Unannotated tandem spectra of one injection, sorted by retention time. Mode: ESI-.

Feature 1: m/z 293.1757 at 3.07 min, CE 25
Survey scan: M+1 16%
[193.159,8] | [220.146,18] | [221.154,69] | [236.105,100] | [293.178,80]

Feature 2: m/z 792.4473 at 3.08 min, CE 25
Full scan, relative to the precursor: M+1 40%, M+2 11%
[99.925,7] | [255.232,11] | [651.432,9] | [724.459,100]

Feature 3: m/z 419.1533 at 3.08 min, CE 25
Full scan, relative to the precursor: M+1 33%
[99.925,22] | [115.920,79] | [116.927,33] | [282.079,7] | [283.265,31] | [383.134,15] | [391.218,9] | [401.143,37] | [415.121,9] | [419.155,100]

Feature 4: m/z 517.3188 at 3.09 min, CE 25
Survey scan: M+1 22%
[113.023,18] | [117.035,7] | [157.030,6] | [187.042,6] | [201.057,5] | [255.233,32] | [397.277,18] | [427.288,17] | [457.298,25] | [517.319,100]

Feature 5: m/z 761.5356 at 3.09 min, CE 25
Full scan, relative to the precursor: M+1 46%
[255.233,18] | [281.249,100] | [282.251,5] | [693.550,36]

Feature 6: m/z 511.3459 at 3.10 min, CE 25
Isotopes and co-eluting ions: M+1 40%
[110.941,1] | [127.834,1] | [227.200,2] | [255.233,1] | [278.229,1] | [283.263,3] | [284.270,2] | [301.238,1] | [408.316,1] | [511.347,100]

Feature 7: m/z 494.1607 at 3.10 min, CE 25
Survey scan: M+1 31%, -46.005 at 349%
[103.919,21] | [209.041,5] | [210.053,8] | [283.265,100] | [301.200,9] | [301.236,13] | [405.172,28] | [426.301,7] | [449.161,28]

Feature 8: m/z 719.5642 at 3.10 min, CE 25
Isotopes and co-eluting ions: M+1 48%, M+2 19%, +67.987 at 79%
[281.249,100] | [282.252,4] | [719.570,9]

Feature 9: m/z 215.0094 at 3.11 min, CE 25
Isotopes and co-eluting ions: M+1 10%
[214.960,1] | [215.009,100] | [215.048,1] | [215.057,1] | [215.127,1]

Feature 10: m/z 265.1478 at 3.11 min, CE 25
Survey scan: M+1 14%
[96.959,5] | [265.148,100]

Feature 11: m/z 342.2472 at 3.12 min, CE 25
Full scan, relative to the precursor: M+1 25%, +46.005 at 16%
[75.007,91] | [110.936,90] | [172.976,82] | [312.254,100]

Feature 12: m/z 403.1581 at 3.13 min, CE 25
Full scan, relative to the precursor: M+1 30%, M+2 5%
[99.925,75] | [100.932,11] | [115.920,45] | [116.928,43] | [235.006,5] | [253.017,10] | [266.025,6] | [385.148,11] | [399.128,8] | [403.158,100]

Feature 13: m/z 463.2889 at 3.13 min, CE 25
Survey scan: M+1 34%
[88.037,1] | [96.959,3] | [158.950,1] | [160.892,1] | [174.955,3] | [264.041,1] | [301.211,1] | [438.143,1] | [463.289,100]

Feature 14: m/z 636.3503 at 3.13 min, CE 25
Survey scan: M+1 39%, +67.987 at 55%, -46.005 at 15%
[112.985,100] | [127.113,15] | [233.244,12] | [255.234,65] | [256.237,42] | [276.099,12] | [301.227,42]

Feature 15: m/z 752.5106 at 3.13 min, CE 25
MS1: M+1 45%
[112.985,19] | [255.233,100] | [256.236,11] | [283.265,12] | [301.234,8] | [480.310,49] | [548.296,21] | [663.405,11] | [667.534,42] | [752.516,61]

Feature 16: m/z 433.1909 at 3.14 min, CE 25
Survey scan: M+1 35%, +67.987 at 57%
[81.115,2] | [122.031,2] | [301.214,15] | [387.186,3] | [405.199,4] | [433.191,100]

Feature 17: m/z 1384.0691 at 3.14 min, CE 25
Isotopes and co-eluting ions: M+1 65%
[90.908,5] | [110.935,5] | [255.233,100] | [256.237,5] | [281.248,86] | [282.252,7] | [301.215,7] | [667.533,49] | [693.553,36] | [694.552,10]

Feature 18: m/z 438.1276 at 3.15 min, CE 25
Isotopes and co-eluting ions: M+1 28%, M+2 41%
[81.948,25] | [99.924,82] | [116.927,37] | [134.894,35] | [155.951,47] | [216.929,25] | [370.296,100] | [394.148,64] | [403.158,56] | [408.924,26]

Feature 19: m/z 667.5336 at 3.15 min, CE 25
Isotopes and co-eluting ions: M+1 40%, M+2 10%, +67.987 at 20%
[255.233,100] | [256.236,4] | [667.534,41]

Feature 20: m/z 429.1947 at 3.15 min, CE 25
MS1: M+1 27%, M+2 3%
[99.925,29] | [100.932,8] | [115.920,100] | [116.928,18] | [172.954,14] | [425.143,6]

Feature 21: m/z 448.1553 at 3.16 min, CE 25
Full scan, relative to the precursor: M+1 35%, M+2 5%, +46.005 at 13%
[99.925,81] | [100.933,11] | [115.920,100] | [116.927,13] | [144.923,29] | [226.863,13] | [301.218,9] | [358.170,8] | [403.158,48] | [404.180,22]

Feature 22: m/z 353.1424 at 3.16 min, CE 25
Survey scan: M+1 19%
[88.039,3] | [99.925,11] | [115.920,7] | [116.927,25] | [197.221,1] | [216.057,1] | [309.153,3] | [321.744,1] | [341.142,4] | [353.143,100]

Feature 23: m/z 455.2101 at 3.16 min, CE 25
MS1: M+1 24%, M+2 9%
[99.925,25] | [100.925,7] | [100.933,7] | [115.920,100] | [116.927,43] | [117.936,12] | [118.935,5] | [172.954,66] | [339.234,5]

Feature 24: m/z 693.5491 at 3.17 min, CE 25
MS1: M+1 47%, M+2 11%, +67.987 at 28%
[255.233,53] | [281.248,100] | [282.252,4] | [693.549,44]

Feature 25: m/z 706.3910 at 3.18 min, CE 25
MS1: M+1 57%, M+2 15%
[99.925,23] | [115.920,16] | [116.927,13] | [253.017,6] | [385.147,7] | [399.126,6] | [403.158,100] | [417.138,10]

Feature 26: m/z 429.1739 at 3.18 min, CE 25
[99.925,53] | [100.933,7] | [115.920,100] | [116.928,30] | [172.954,11] | [425.143,9] | [429.174,54]

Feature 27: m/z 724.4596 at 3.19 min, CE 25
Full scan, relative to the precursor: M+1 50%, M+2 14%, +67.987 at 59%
[99.925,15] | [157.967,7] | [255.233,28] | [301.226,7] | [358.181,6] | [396.197,5] | [412.194,6] | [414.207,5] | [651.430,17] | [724.460,100]

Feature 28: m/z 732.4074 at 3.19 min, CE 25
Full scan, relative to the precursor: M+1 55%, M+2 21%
[99.925,63] | [115.920,32] | [116.928,28] | [281.050,6] | [385.145,8] | [399.126,8] | [403.158,100] | [425.142,13] | [429.173,91] | [429.239,6]

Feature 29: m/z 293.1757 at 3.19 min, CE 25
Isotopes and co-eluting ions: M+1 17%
[193.160,7] | [220.146,19] | [221.154,73] | [236.105,100] | [249.186,4] | [293.178,56]

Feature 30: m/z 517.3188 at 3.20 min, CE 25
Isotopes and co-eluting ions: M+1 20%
[113.023,24] | [117.035,6] | [157.030,5] | [187.042,6] | [201.057,6] | [255.233,33] | [397.276,19] | [427.288,17] | [457.298,28] | [517.319,100]

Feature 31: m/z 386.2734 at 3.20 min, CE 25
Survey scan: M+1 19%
[148.043,34] | [228.122,2] | [228.144,2] | [280.265,2] | [294.279,6] | [338.270,16] | [342.289,2] | [386.278,100]

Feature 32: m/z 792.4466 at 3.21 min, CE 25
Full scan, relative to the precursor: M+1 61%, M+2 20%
[99.924,7] | [227.834,5] | [255.233,13] | [301.231,4] | [651.434,8] | [724.459,100]

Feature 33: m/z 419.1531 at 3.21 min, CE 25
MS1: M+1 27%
[99.925,36] | [110.927,18] | [115.919,100] | [116.927,44] | [156.894,26] | [283.262,66] | [401.142,67]

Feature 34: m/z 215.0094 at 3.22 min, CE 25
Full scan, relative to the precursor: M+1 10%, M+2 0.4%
[214.960,1] | [215.009,100] | [215.127,1]

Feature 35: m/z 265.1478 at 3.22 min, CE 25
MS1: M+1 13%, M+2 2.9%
[96.959,6] | [265.148,100]

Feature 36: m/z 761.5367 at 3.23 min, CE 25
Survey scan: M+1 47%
[255.233,57] | [281.248,94] | [282.252,5] | [693.549,100] | [761.539,4]

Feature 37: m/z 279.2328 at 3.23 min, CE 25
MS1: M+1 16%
[243.061,1] | [279.233,100]

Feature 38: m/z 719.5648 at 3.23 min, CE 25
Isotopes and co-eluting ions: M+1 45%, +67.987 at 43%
[277.122,8] | [281.248,100] | [719.566,24]

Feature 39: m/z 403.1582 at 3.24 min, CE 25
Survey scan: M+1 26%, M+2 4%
[99.925,81] | [100.932,5] | [115.920,56] | [116.928,43] | [253.017,10] | [266.026,5] | [292.040,6] | [385.147,9] | [399.128,9] | [403.158,100]

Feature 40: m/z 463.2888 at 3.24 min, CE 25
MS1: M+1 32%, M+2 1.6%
[96.959,27] | [463.289,100]

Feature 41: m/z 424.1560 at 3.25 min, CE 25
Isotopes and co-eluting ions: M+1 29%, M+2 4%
[99.925,87] | [100.932,10] | [115.920,95] | [116.928,15] | [120.896,4] | [144.923,35] | [379.158,100]

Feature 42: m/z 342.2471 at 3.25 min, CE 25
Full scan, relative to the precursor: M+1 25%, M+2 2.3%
[269.321,16] | [301.238,31] | [305.789,17] | [312.255,43] | [325.227,16] | [342.245,100]

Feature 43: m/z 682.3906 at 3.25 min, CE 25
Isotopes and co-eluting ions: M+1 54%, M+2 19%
[99.925,24] | [115.920,15] | [116.928,20] | [379.158,100] | [403.159,63] | [417.139,5]

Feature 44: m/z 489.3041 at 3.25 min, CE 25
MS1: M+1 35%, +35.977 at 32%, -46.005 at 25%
[92.968,1] | [96.959,2] | [207.798,1] | [228.283,2] | [235.924,1] | [283.110,3] | [301.219,1] | [332.689,1] | [403.124,1] | [489.304,100]

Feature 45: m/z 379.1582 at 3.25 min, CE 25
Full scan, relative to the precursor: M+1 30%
[99.925,16] | [102.948,14] | [116.927,31] | [117.024,10] | [122.050,11] | [146.937,37] | [174.955,31] | [226.781,29] | [301.216,28] | [379.159,100]

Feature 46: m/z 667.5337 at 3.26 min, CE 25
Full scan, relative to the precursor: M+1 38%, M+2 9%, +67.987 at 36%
[255.233,100] | [256.236,4] | [667.533,39]

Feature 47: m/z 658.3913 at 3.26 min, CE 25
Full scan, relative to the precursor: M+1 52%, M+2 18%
[99.925,7] | [116.927,10] | [379.158,100]

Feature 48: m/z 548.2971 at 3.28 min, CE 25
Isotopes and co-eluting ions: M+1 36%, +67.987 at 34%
[196.038,11] | [283.264,100] | [480.309,86]

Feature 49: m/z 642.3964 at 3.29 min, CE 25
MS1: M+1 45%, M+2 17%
[99.925,12] | [279.233,12] | [362.155,80] | [395.153,13] | [642.396,100]

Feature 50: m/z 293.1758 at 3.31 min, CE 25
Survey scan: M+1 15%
[193.159,7] | [220.146,17] | [221.154,70] | [236.105,100] | [249.187,4] | [293.178,96]

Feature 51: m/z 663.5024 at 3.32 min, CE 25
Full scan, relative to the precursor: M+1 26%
[279.233,100] | [280.236,4]

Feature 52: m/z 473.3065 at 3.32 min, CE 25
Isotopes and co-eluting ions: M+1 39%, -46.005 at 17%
[149.984,1] | [273.794,1] | [320.149,1] | [413.502,1] | [473.305,100]

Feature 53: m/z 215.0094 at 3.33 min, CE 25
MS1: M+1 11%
[214.960,1] | [215.009,100] | [215.048,1] | [215.058,1] | [215.128,1]

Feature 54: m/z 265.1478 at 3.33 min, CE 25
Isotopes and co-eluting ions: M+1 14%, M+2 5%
[96.959,6] | [265.148,100]

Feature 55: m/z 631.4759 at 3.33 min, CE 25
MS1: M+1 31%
[78.936,31] | [89.004,41] | [168.044,40] | [174.955,35] | [226.816,76] | [240.861,35] | [301.226,100] | [351.236,42] | [493.214,36] | [564.258,69]

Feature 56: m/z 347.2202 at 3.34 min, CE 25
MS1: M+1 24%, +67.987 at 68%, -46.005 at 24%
[144.906,4] | [168.058,5] | [279.233,100] | [301.204,6] | [301.238,9] | [347.222,29]

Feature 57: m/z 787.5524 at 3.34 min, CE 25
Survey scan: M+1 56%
[112.984,8] | [166.104,4] | [228.184,10] | [255.232,9] | [281.248,100] | [307.263,14] | [565.555,5] | [719.567,58]

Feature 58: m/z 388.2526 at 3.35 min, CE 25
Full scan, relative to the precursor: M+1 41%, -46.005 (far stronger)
[78.674,5] | [81.489,4] | [87.657,4] | [93.779,4] | [174.956,12] | [184.631,4] | [388.252,100]

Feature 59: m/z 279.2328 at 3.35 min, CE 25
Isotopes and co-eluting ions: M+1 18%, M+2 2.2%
[279.161,1] | [279.233,100] | [279.289,1] | [279.304,1]

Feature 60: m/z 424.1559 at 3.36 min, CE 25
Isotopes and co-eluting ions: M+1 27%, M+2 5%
[99.925,86] | [100.933,9] | [115.920,88] | [116.928,19] | [144.923,32] | [227.000,5] | [301.234,4] | [336.185,4] | [379.158,100] | [393.140,4]

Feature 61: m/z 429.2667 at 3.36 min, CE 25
[99.925,81] | [115.920,100] | [116.927,41] | [144.940,12] | [172.954,17] | [226.927,14] | [226.950,15] | [255.233,23] | [301.216,21] | [371.152,24]

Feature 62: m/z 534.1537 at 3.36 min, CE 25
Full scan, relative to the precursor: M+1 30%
[99.925,12] | [187.941,22] | [301.219,30] | [324.066,18] | [343.049,15] | [410.175,24] | [422.175,50] | [453.161,12] | [466.168,100] | [466.320,37]

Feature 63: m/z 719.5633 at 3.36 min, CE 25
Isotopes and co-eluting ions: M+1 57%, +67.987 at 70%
[226.876,13] | [255.234,8] | [277.122,20] | [281.249,100] | [301.234,7] | [307.264,13] | [459.347,12] | [651.451,7] | [665.766,4] | [719.571,25]

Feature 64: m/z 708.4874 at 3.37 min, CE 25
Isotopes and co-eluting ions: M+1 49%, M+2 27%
[99.925,4] | [115.920,4] | [116.928,6] | [157.087,3] | [334.847,2] | [360.952,2] | [379.158,18] | [429.174,11] | [708.489,100]

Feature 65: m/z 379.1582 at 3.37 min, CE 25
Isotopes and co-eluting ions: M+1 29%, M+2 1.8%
[99.925,18] | [100.933,3] | [115.920,10] | [116.927,27] | [174.955,4] | [335.169,3] | [361.148,3] | [367.158,2] | [375.127,4] | [379.158,100]

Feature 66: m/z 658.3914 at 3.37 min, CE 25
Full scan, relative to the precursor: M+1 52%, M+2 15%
[99.925,7] | [116.927,11] | [379.158,100]

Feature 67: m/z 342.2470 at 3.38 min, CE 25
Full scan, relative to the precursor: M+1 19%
[213.952,46] | [235.861,50] | [301.225,100] | [312.255,92]

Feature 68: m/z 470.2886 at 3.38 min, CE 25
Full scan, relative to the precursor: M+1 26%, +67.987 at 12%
[164.071,15] | [402.301,100] | [470.284,5]

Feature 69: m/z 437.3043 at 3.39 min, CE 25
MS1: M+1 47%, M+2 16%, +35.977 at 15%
[110.941,2] | [110.984,5] | [152.995,6] | [158.891,4] | [168.052,3] | [255.232,9] | [279.233,3] | [310.991,2] | [379.160,5] | [437.306,100]

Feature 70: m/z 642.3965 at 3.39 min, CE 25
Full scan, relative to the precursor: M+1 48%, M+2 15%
[99.925,12] | [279.233,12] | [362.155,76] | [395.153,13] | [642.396,100]

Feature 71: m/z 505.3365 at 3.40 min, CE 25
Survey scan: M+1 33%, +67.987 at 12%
[96.959,2] | [167.886,1] | [225.002,1] | [279.232,5] | [280.237,7] | [301.232,3] | [358.061,1] | [368.896,1] | [437.313,2] | [505.335,100]

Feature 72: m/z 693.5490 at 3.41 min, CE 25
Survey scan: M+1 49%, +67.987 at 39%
[255.233,74] | [281.248,100] | [301.212,4] | [647.612,5] | [693.548,55]

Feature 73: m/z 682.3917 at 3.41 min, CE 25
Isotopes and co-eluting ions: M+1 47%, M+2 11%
[99.925,23] | [115.920,17] | [116.928,15] | [144.906,4] | [255.233,7] | [358.365,5] | [379.158,100] | [403.158,58] | [490.600,4]

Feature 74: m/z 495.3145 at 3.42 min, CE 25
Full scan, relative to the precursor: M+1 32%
[123.836,1] | [196.037,1] | [297.280,2] | [298.283,5] | [495.315,100]

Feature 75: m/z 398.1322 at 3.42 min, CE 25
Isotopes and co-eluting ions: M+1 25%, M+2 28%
[99.925,12] | [115.920,6] | [116.927,4] | [118.899,52] | [135.902,7] | [150.889,2] | [362.155,33] | [398.132,100]

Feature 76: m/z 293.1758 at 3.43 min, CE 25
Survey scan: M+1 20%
[193.159,6] | [220.146,18] | [221.154,69] | [236.105,100] | [249.187,5] | [293.178,61]

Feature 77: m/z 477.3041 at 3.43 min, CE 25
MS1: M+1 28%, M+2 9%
[96.959,6] | [168.120,2] | [174.955,3] | [197.216,2] | [230.903,1] | [279.233,2] | [280.236,5] | [301.222,2] | [409.192,10] | [477.304,100]

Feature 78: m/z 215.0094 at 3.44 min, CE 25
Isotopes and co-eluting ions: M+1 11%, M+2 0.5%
[214.960,1] | [215.009,100] | [215.048,1] | [215.058,1] | [215.127,1]

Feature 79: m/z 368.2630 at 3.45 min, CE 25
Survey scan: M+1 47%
[84.032,41] | [164.927,55] | [185.139,43] | [187.940,57] | [227.754,62] | [231.932,100] | [300.261,92] | [301.235,52] | [303.739,53]

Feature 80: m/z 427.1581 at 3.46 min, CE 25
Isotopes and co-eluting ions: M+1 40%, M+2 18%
[99.925,84] | [115.920,100] | [116.927,35] | [239.002,9] | [255.233,45] | [255.259,9] | [279.231,10] | [369.156,22] | [409.150,10] | [423.128,13]

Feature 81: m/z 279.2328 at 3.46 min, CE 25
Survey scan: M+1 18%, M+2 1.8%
[243.062,1] | [279.233,100]

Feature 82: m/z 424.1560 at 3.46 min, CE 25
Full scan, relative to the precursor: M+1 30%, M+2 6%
[99.925,82] | [100.932,9] | [115.920,85] | [116.928,19] | [144.923,31] | [226.779,5] | [301.217,5] | [379.158,100]

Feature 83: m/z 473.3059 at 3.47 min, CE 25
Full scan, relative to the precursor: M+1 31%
[96.964,2] | [141.025,2] | [168.044,2] | [301.234,5] | [393.900,2] | [473.305,100]

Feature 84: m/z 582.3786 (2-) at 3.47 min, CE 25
[174.955,19] | [192.813,4] | [222.020,4] | [224.069,5] | [242.943,29] | [297.279,57] | [301.224,11] | [310.930,9] | [402.299,6] | [522.356,100]

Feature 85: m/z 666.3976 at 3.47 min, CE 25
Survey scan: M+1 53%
[99.925,27] | [115.920,9] | [174.956,8] | [242.945,15] | [255.233,60] | [301.232,17] | [362.155,39] | [386.158,26] | [395.153,30] | [666.398,100]

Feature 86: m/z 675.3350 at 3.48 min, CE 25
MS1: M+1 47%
[100.933,11] | [100.940,4] | [110.936,4] | [115.920,100] | [158.975,89] | [174.957,5] | [183.195,4] | [265.243,4] | [301.225,7] | [539.150,13]

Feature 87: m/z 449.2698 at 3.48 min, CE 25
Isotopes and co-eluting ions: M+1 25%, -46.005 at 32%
[76.052,10] | [174.955,12] | [255.233,23] | [381.163,15] | [381.270,13] | [381.321,68] | [403.261,100]

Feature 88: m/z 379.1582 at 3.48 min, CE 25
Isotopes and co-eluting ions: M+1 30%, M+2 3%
[99.925,20] | [100.933,3] | [115.920,10] | [116.927,27] | [174.955,5] | [317.157,2] | [335.168,3] | [361.147,2] | [375.127,4] | [379.158,100]

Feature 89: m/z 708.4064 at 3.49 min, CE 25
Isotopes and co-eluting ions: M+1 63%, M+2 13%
[99.925,24] | [115.920,21] | [116.927,13] | [227.219,8] | [301.230,6] | [379.158,100] | [411.159,5] | [425.143,4] | [429.174,57]

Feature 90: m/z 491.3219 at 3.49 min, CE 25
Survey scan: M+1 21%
[210.949,32] | [228.959,8] | [229.173,9] | [283.264,23] | [297.280,27] | [325.274,9] | [332.006,7] | [445.185,9] | [463.193,34] | [491.320,100]

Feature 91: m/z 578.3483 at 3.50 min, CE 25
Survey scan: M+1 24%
[115.039,42] | [226.844,100] | [268.234,34] | [279.888,37] | [301.207,40] | [301.240,49] | [429.695,44] | [510.276,58]

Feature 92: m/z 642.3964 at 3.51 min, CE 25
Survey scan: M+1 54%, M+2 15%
[99.925,14] | [279.232,11] | [362.155,79] | [395.153,13] | [642.396,100]

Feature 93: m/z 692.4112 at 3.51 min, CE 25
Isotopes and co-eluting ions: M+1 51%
[99.925,33] | [115.920,27] | [227.153,25] | [301.227,21] | [362.156,44] | [395.151,40] | [412.172,34] | [426.152,15] | [623.592,12] | [692.409,100]

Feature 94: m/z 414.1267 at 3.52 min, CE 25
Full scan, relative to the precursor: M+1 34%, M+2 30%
[190.950,28] | [226.931,53] | [301.211,57] | [379.157,100]

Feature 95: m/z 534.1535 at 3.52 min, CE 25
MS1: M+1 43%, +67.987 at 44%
[110.939,31] | [120.003,24] | [176.019,25] | [301.201,54] | [301.238,51] | [422.180,41] | [466.166,88] | [466.328,100]

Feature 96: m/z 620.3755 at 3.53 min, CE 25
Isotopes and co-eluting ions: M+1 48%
[81.920,40] | [301.213,47] | [341.142,100] | [379.158,60] | [528.692,42]

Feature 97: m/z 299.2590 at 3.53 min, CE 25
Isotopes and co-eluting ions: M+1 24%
[75.008,2] | [100.996,1] | [187.941,2] | [231.931,2] | [239.041,6] | [273.289,2] | [279.875,2] | [299.259,100]

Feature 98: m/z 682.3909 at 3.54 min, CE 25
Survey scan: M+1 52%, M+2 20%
[99.925,20] | [115.920,21] | [116.927,20] | [202.950,9] | [227.752,18] | [301.223,14] | [379.158,100] | [403.158,64]

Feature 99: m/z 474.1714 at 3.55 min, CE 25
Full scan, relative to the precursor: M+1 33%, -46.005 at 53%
[76.065,24] | [99.925,100] | [110.927,22] | [115.920,97] | [144.922,45] | [170.086,23] | [397.165,31] | [428.315,57] | [429.173,34]

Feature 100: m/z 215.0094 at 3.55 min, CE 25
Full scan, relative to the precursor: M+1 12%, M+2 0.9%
[214.960,1] | [215.009,100] | [215.048,1] | [215.057,1] | [215.127,1]

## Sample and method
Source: Mus musculus
Mass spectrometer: Thermo Q Exactive Plus Orbitrap
Preparation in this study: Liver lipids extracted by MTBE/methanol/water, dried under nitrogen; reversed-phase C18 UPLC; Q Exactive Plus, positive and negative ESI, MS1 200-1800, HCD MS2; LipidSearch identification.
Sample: genotype: wild type; treatment: 24 h fasting then N-acetylcysteine; material: liver; time: 3 h NAC; method: negative mode, reversed phase C18
Study: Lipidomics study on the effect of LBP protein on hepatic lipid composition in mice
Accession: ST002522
